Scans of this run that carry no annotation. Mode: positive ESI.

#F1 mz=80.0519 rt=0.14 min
strong (>30%): 53.0434 80.0541
medium (5-30%): 50.0224 51.0280 78.0396
weak (<5%): 53.0071

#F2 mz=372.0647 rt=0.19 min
strong (>30%): 73.0513 267.0119 268.0169 282.0698 356.0975
medium (5-30%): 46.0711 74.0518 98.9929 250.0043 250.9785 251.0160 251.9824 266.0402 281.0672

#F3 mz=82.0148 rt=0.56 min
strong (>30%): 40.9896 49.9886
medium (5-30%): 42.0392

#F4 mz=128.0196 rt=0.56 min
strong (>30%): 68.9833
medium (5-30%): 66.0210 82.0146 86.9927 110.0085

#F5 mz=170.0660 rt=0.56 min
strong (>30%): 68.9841
medium (5-30%): 66.0217 67.0241 69.9850 86.9936 110.0090
weak (<5%): 70.9824 85.0325 111.0094 129.0224

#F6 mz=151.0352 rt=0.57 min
strong (>30%): 68.9835
medium (5-30%): 66.0210 86.9936 110.0081

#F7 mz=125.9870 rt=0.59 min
strong (>30%): 84.9605
medium (5-30%): 40.9739 71.9538

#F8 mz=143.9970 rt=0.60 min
strong (>30%): 84.9595
medium (5-30%): 40.9723 71.9529

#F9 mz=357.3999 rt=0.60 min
strong (>30%): 140.9169 170.9296 198.9391 214.9178
medium (5-30%): 84.9619 96.9254 182.9666 186.9225 232.9281 344.8738
weak (<5%): 158.9342

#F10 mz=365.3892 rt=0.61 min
strong (>30%): 140.9168 170.9270 214.9178
medium (5-30%): 84.9596 158.9304 198.9399 344.8816
weak (<5%): 186.9206 218.9096

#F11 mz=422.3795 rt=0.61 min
strong (>30%): 214.9172
medium (5-30%): 84.9602 140.9153 170.9297 186.9206 328.8930 344.8769
weak (<5%): 174.9135 198.9447

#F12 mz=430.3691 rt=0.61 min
strong (>30%): 214.9167 344.8736
medium (5-30%): 84.9593 140.9180 170.9279 186.9216 198.9466 362.8836
weak (<5%): 270.8684 384.8500

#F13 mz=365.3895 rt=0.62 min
strong (>30%): 140.9172 214.9174
medium (5-30%): 84.9613 96.9211 112.9237 170.9257 344.8763
weak (<5%): 186.9177 215.9220

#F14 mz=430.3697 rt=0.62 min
strong (>30%): 214.9180 344.8803
medium (5-30%): 84.9604 140.9167 170.9286
weak (<5%): 186.9240

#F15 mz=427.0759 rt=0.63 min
strong (>30%): 98.9756 158.9958 182.9961 201.0058 243.0166 261.0277 381.0722 427.0784
medium (5-30%): 110.9740 124.9921 140.9856 143.0013 170.9978 321.0478

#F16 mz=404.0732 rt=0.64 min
strong (>30%): 134.9844 149.9909 170.9955 180.0010 201.0066 210.0108 231.0169 240.0222 270.0312 291.0373 381.0681
medium (5-30%): 98.9763 164.9966 300.0413

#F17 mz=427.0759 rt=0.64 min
strong (>30%): 98.9755 158.9958 182.9964 201.0069 243.0178 261.0272 381.0715 427.0773
medium (5-30%): 110.9752 124.9895 140.9860 143.0017 170.9969 321.0485

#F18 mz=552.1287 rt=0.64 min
strong (>30%): 180.0019 240.0232 270.0328 291.0386 381.0685 552.1253
medium (5-30%): 149.9909 164.9948 186.0017 201.0075 210.0109 231.0184 300.0454 321.0497

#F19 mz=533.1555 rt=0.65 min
strong (>30%): 281.0716 362.0975 381.0725
medium (5-30%): 85.0294 158.9974 170.9961 182.0345 191.0391 200.0445 219.0181 243.0168 261.0290 272.0667 441.0912

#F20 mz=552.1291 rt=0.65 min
strong (>30%): 180.0003 210.0118 240.0221 270.0346 291.0402 381.0698 552.1246
medium (5-30%): 149.9897 170.9983 201.0055 231.0147 249.0269 300.0429 321.0484

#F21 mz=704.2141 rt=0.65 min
strong (>30%): 362.0962 533.1524
medium (5-30%): 191.0383 272.0651 281.0706 381.0669 441.0928 533.6580
weak (<5%): 182.0337 200.0432 261.0302

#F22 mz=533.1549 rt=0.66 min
strong (>30%): 281.0709 362.0963
medium (5-30%): 85.0294 158.9965 182.0338 191.0385 200.0439 219.0172 243.0173 261.0272 272.0644 381.0709 441.0909 533.1562

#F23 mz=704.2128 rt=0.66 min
strong (>30%): 362.0975 533.1537
medium (5-30%): 182.0327 191.0383 272.0643 281.0695 381.0727 533.6561
weak (<5%): 200.0434 263.0605 441.0841

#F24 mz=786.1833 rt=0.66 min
strong (>30%): 444.0655
medium (5-30%): 261.0284 381.0706 723.1853 786.1790
weak (<5%): 321.0473 365.1046 441.0983

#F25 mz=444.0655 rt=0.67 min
strong (>30%): 98.9754 158.9962 182.9964 243.0170 261.0272 444.0667
medium (5-30%): 110.9756 124.9914 140.9853 170.9974 201.0073 282.0134 321.0511 381.0688

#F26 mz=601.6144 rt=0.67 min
strong (>30%): 182.9974 243.0137 261.0276 381.0739 444.0637 552.1240 552.6510
medium (5-30%): 98.9763 158.9966 180.0005 201.0081 321.0467 441.1065 444.0920

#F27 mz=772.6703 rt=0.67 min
strong (>30%): 365.1046 381.0681 441.1029 444.0630
medium (5-30%): 243.0183 261.0230 382.0638 417.0517 430.0934 552.1286 723.1530 723.1768 723.1997 759.1705

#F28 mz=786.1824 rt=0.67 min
strong (>30%): 444.0655 786.1823
medium (5-30%): 261.0278 381.0719 723.1879
weak (<5%): 243.0160 282.0130 321.0465 441.0914

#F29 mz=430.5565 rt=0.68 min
strong (>30%): 158.9940 180.0039 182.9930 243.0106 261.0286 381.0751
medium (5-30%): 85.0328 98.9753 163.0573 174.9886 186.9905 231.0162 417.0331 417.0533

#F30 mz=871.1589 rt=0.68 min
strong (>30%): 365.1114 466.0450 529.0464
medium (5-30%): 346.0093 444.0795 527.1591 528.1573 529.1613 529.1906 745.1668 808.1259 808.1517 808.1738 808.2082

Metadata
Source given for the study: unidentified soil organisms
Acquired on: TripleTOF 5600
Sample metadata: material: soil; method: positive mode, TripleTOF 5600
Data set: Nitrogen deposition soil samples
Tags: untargeted soil metabolomics
